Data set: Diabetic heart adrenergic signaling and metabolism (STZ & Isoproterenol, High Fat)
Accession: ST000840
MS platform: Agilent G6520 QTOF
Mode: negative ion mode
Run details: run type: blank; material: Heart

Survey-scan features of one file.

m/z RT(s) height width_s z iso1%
272.869 1377 1.7e3 12 - -
168.972 1385 2.2e3 8 - -
324.921 1385 1.6e3 8 - -
521.963 1386 5.2e3 91 - -
272.871 1387 1.5e3 40 - -
696.748 1390 2.9e3 14 2 77
204.902 1393 1.6e3 125 - -
210.919 1400 2.0e3 49 - -
543.944 1400 1.6e3 79 - -
194.913 1416 1.6e3 9 - -
196.894 1425 1.7e3 147 - -
210.919 1430 1.7e3 35 - -
341.984 1432 1.9e3 122 - -
447.985 1433 1.7e3 9 - -
320.048 1440 3.8e3 9 1 18
302.038 1440 3.3e3 8 1 16
366.974 1440 1.5e3 12 - -
299.991 1441 2.6e3 127 - -
338.974 1442 1.7e3 11 - -
287.899 1449 1.6e3 97 - -
188.929 1453 1.7e3 228 - -
396.847 1464 2.1e3 109 - -
194.921 1470 2.0e3 21 - -
155.938 1484 1.6e3 108 - -
292.878 1487 4.2e3 247 - -
194.916 1490 1.8e3 21 - -
136.928 1492 3.8e3 271 - -
173.948 1493 2.2e3 261 - -
210.919 1493 1.9e3 103 - -
262.992 1496 1.4e3 27 - -
174.945 1497 1.8e3 151 - -
156.939 1503 1.5e3 128 - -
255.220 1504 1.4e3 152 - -
262.989 1505 1.4e3 19 - -
441.998 1508 1.6e3 17 - -
194.918 1511 1.9e3 7 - -
194.921 1514 1.7e3 5 - -
194.920 1522 2.2e3 27 - -
194.917 1530 1.8e3 11 - -
259.908 1536 1.4e3 39 - -
310.887 1542 2.3e3 237 - -
262.993 1548 1.5e3 91 - -
210.919 1549 1.9e3 25 - -
299.991 1549 1.5e3 82 - -
396.847 1566 2.5e3 106 - -
257.912 1567 1.9e3 198 - -
272.870 1568 1.8e3 73 - -
287.897 1570 1.5e3 19 - -
155.938 1574 1.4e3 125 - -
258.977 1576 3.2e3 15 - -
312.892 1576 1.9e3 227 - -
336.883 1579 4.7e3 217 - -
198.944 1579 2.3e3 289 - -
259.909 1579 1.4e3 40 - -
196.893 1589 1.7e3 101 - -
288.896 1590 3.6e3 252 - -
214.903 1590 2.2e3 251 - -
364.873 1590 1.9e3 238 - -
233.912 1591 4.3e3 255 - -
174.945 1591 1.9e3 112 - -
194.896 1594 2.4e3 9 - -
208.923 1596 5.0e3 258 - -
601.301 1597 2.6e3 9 1 51
607.357 1597 1.5e3 21 - -
447.258 1598 1.4e3 10 - -
489.262 1600 1.5e3 19 1 42
234.911 1602 3.8e3 257 - -
433.278 1602 3.6e3 31 1 36
461.260 1602 2.1e3 16 1 33
699.358 1602 1.5e3 14 - -
194.902 1603 2.8e3 12 - -
591.314 1603 1.6e3 42 - -
210.920 1604 2.5e3 54 - -
487.266 1604 2.0e3 47 1 50
617.332 1605 1.5e3 9 - -
449.271 1607 1.6e3 22 - -
310.888 1608 1.4e3 17 - -
157.114 1609 2.6e3 9 - -
407.264 1609 2.2e3 30 - -
461.264 1610 1.8e3 32 - -
679.193 1610 1.6e3 6 - -
447.326 1613 2.4e3 28 - -
171.129 1615 2.6e3 12 - -
399.035 1615 1.9e3 16 1 30
447.257 1615 1.4e3 39 - -
280.970 1616 1.7e3 6 - -
248.961 1618 5.7e3 34 - -
449.343 1618 4.6e3 24 - -
330.966 1618 1.9e3 12 - -
330.962 1619 1.7e3 8 - -
451.359 1620 4.0e3 25 - -
493.368 1620 2.4e3 21 1 31
380.960 1621 3.5e3 9 - -
519.371 1621 3.0e3 17 - -
450.344 1621 1.6e3 18 - -
517.363 1621 1.4e3 23 - -
501.374 1622 4.1e3 27 1 36
475.359 1622 4.0e3 21 - -
567.440 1622 2.5e3 98 - -
444.957 1622 1.5e3 8 - -
495.382 1623 2.2e3 30 1 42
430.956 1624 3.7e3 8 - -
519.377 1624 2.6e3 23 - -
494.951 1624 2.0e3 8 - -
523.413 1625 3.2e3 40 1 39
583.233 1625 2.6e3 14 - -
565.430 1625 1.4e3 37 1 49
283.252 1625 1.4e3 6 - -
480.951 1627 2.7e3 7 1 15
522.399 1627 2.4e3 38 - -
297.229 1627 2.3e3 34 - -
544.944 1627 1.6e3 7 - -
481.216 1628 1.9e3 10 1 28
597.212 1628 1.6e3 14 1 38
477.374 1629 3.7e3 31 1 36
547.414 1630 3.3e3 30 1 42
592.444 1630 1.8e3 52 - -
550.433 1632 2.8e3 46 - -
453.374 1633 1.9e3 32 - -
529.405 1634 5.2e3 30 - -
504.393 1634 2.4e3 45 - -
467.107 1634 1.7e3 16 - -
519.089 1635 5.7e3 22 1 44
309.160 1635 1.5e3 7 - -
227.189 1636 3.8e3 12 1 17
589.433 1636 1.7e3 38 1 42
297.140 1636 1.4e3 7 - -
479.389 1638 1.4e3 54 - -
462.187 1638 2.2e3 9 - -
359.102 1639 2.5e3 11 1 27
530.407 1639 2.0e3 34 - -
311.154 1640 4.0e3 10 1 24
580.306 1640 1.6e3 11 - -
279.219 1641 3.8e3 18 1 24
241.205 1641 2.9e3 10 - -
459.244 1641 1.5e3 14 1 47
293.165 1642 5.1e3 9 1 17
615.222 1642 4.2e3 14 1 39
543.079 1642 3.3e3 16 1 52
579.055 1643 1.6e3 15 1 56
556.303 1644 5.7e3 12 1 37
427.120 1644 2.6e3 18 1 39
466.141 1644 1.9e3 6 - -
554.325 1644 1.8e3 9 - -
325.169 1645 4.1e3 11 1 30
445.111 1645 2.7e3 17 1 24
530.282 1645 2.1e3 12 1 35
282.237 1648 1.7e3 26 - -
337.190 1648 1.4e3 13 - -
582.330 1649 1.4e3 13 - -
599.220 1650 2.1e3 12 - -
278.212 1651 2.8e3 37 2 43
591.440 1652 4.1e3 52 - -
396.023 1652 2.9e3 12 1 22
339.184 1652 1.9e3 13 1 29
435.235 1653 3.8e3 22 1 24
637.358 1653 1.6e3 34 - -
833.488 1653 1.6e3 47 - -
531.419 1655 3.4e3 68 - -
465.105 1655 1.8e3 22 1 39
269.234 1655 1.8e3 11 1 20
321.193 1655 1.4e3 10 - -
578.464 1657 5.0e3 115 - -
194.899 1659 3.9e3 135 - -
584.334 1663 2.9e3 11 1 36
505.404 1664 2.8e3 52 - -
515.131 1669 4.2e3 17 1 48
479.156 1669 3.1e3 17 1 42
639.361 1669 1.7e3 59 - -
532.423 1671 1.4e3 62 - -
659.174 1672 1.5e3 27 1 47
713.163 1672 1.5e3 23 1 50
637.353 1675 1.7e3 9 - -
859.503 1678 6.1e3 64 - -
883.502 1678 2.1e3 64 - -
581.486 1681 1.8e3 62 - -
279.218 1681 1.5e3 29 2 28
860.506 1682 3.5e3 60 - -
758.518 1684 1.6e3 46 - -
551.445 1688 3.7e3 109 - -
794.526 1692 2.2e3 139 - -
552.448 1693 1.5e3 90 - -
818.560 1696 2.8e3 131 - -
740.494 1696 1.7e3 104 - -
331.252 1699 5.7e3 61 - -
391.271 1699 4.0e3 65 - -
560.454 1700 5.7e3 102 - -
332.254 1704 1.8e3 57 - -
870.556 1705 6.0e3 110 - -
681.132 1706 1.8e3 28 1 55
868.574 1708 2.9e3 101 - -
367.227 1711 2.2e3 45 1 40
808.541 1717 1.7e3 75 - -
533.435 1718 1.7e3 100 - -
723.483 1719 3.4e3 94 - -
871.547 1720 4.4e3 88 - -
869.575 1724 1.8e3 105 - -
695.148 1729 3.6e3 30 - -
697.147 1730 2.1e3 31 - -
696.151 1733 1.9e3 34 - -
